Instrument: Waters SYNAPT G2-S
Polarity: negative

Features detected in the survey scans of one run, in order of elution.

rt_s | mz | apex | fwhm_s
280 | 267.197 | 2.3e2 | 128
280 | 215.170 | 2.0e2 | 43
280 | 185.089 | 2.0e2 | 222
280 | 369.165 | 1.9e2 | 43
280 | 193.096 | 1.7e2 | 81
280 | 209.053 | 1.6e2 | 26
283 | 1031.487 | 1.9e2 | 87
283 | 306.072 | 1.8e2 | 64
283 | 157.940 | 1.7e2 | 35
283 | 297.167 | 1.7e2 | 82
283 | 437.180 | 1.2e2 | 32
286 | 395.304 | 2.6e2 | 119
286 | 180.998 | 2.6e2 | 111
286 | 296.043 | 1.8e2 | 84
286 | 667.017 | 1.7e2 | 81
286 | 323.116 | 1.7e2 | 20
289 | 239.097 | 2.2e2 | 116
289 | 253.146 | 2.2e2 | 227
289 | 315.250 | 2.1e2 | 148
289 | 377.151 | 2.1e2 | 73
289 | 325.158 | 1.8e2 | 26
289 | 251.097 | 1.8e2 | 177
289 | 206.015 | 1.8e2 | 67
289 | 223.138 | 1.6e2 | 38
289 | 253.082 | 1.5e2 | 38
289 | 329.227 | 1.5e2 | 35
289 | 223.012 | 1.3e2 | 41
289 | 251.167 | 1.2e2 | 29
294 | 201.119 | 2.4e2 | 26
294 | 129.986 | 2.1e2 | 52
294 | 382.173 | 1.8e2 | 29
294 | 250.148 | 1.6e2 | 102
297 | 327.121 | 2.3e2 | 64
297 | 520.353 | 1.6e2 | 46
297 | 441.183 | 1.5e2 | 44
297 | 612.277 | 1.5e2 | 58
300 | 479.352 | 2.6e2 | 125
300 | 322.208 | 2.2e2 | 58
300 | 266.004 | 1.4e2 | 18
303 | 231.935 | 2.3e2 | 192
303 | 229.148 | 1.9e2 | 104
303 | 197.028 | 1.7e2 | 20
303 | 267.233 | 1.4e2 | 37
303 | 180.074 | 1.4e2 | 26
303 | 451.195 | 1.3e2 | 23
303 | 300.261 | 1.1e2 | 20
306 | 301.165 | 2.6e2 | 23
306 | 249.118 | 2.5e2 | 148
306 | 211.140 | 2.4e2 | 93
306 | 257.043 | 2.4e2 | 219
306 | 613.358 | 2.2e2 | 238
306 | 166.934 | 2.1e2 | 152
306 | 154.072 | 1.8e2 | 58
306 | 179.889 | 1.6e2 | 18
306 | 298.243 | 1.3e2 | 12
306 | 287.185 | 1.3e2 | 49
306 | 293.210 | 1.3e2 | 63
309 | 263.132 | 2.5e2 | 206
309 | 659.357 | 2.2e2 | 32
309 | 1018.572 | 2.1e2 | 145
309 | 333.204 | 2.0e2 | 32
309 | 287.149 | 1.8e2 | 32
309 | 485.198 | 1.7e2 | 32
309 | 323.121 | 1.6e2 | 87
309 | 299.184 | 1.6e2 | 40
309 | 209.160 | 1.4e2 | 29
309 | 290.141 | 1.2e2 | 18
309 | 285.171 | 1.2e2 | 29
312 | 612.359 | 1.6e2 | 43
312 | 399.262 | 1.4e2 | 38
312 | 968.585 | 1.4e2 | 81
312 | 85.003 | 1.3e2 | 35
312 | 489.258 | 1.3e2 | 37
312 | 220.151 | 1.2e2 | 26
312 | 499.282 | 1.1e2 | 24
315 | 297.021 | 1.7e2 | 26
315 | 405.178 | 1.6e2 | 47
315 | 195.039 | 1.6e2 | 23
315 | 181.011 | 1.5e2 | 32
315 | 257.214 | 1.4e2 | 78
315 | 627.415 | 1.3e2 | 23
318 | 441.236 | 2.9e2 | 93
318 | 398.218 | 2.4e2 | 29
318 | 1065.556 | 2.2e2 | 238
318 | 130.994 | 2.0e2 | 26
318 | 217.116 | 1.6e2 | 81
318 | 435.263 | 1.5e2 | 46
318 | 229.956 | 1.4e2 | 23
318 | 383.134 | 1.3e2 | 44
323 | 267.124 | 2.3e2 | 90
323 | 269.176 | 2.0e2 | 78
323 | 585.328 | 1.6e2 | 52
323 | 311.219 | 1.4e2 | 52
326 | 178.957 | 2.7e2 | 340
326 | 180.997 | 2.7e2 | 87
326 | 571.315 | 1.7e2 | 55
326 | 292.983 | 1.6e2 | 29
326 | 239.096 | 1.6e2 | 32
326 | 274.981 | 1.6e2 | 76
326 | 265.112 | 1.5e2 | 58
